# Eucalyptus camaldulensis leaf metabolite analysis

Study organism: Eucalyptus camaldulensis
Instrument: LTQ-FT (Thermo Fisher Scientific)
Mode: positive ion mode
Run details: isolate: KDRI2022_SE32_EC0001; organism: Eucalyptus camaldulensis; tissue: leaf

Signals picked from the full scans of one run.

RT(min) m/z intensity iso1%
20.39 235.181 7.1e4 -
20.39 421.168 2.1e4 -
20.46 413.106 3.1e4 -
20.46 408.150 2.5e4 14
20.46 453.046 1.4e4 32
20.46 307.169 1.2e4 -
20.46 311.995 1.2e4 -
20.46 391.124 1.1e4 -
20.46 833.572 1.1e4 -
20.49 308.001 5.0e4 -
20.49 380.032 4.8e4 -
20.49 386.202 3.8e4 -
20.49 391.158 3.4e4 -
20.49 379.039 2.8e4 11
20.49 811.921 1.4e4 -
20.49 307.994 1.3e4 -
20.49 610.275 1.1e4 -
20.49 625.276 1.1e4 -
20.56 373.184 3.0e4 -
20.56 351.202 2.6e4 -
20.59 658.074 2.4e4 33
20.59 652.087 1.5e4 23
20.63 380.032 4.5e4 -
20.63 807.067 3.8e4 -
20.63 832.569 3.1e4 73
20.63 318.155 2.6e4 -
20.63 323.110 2.4e4 -
20.63 398.561 2.1e4 32
20.63 635.061 1.9e4 33
20.63 970.118 1.6e4 -
20.63 952.237 1.3e4 -
20.63 957.193 1.2e4 -
20.73 271.188 2.3e4 -
20.73 652.104 1.4e4 -
20.76 635.078 1.3e4 -
20.76 657.041 1.1e4 36
20.80 726.225 1.3e4 -
20.82 379.039 2.1e4 -
20.82 839.132 2.1e4 35
20.82 731.180 1.2e4 46
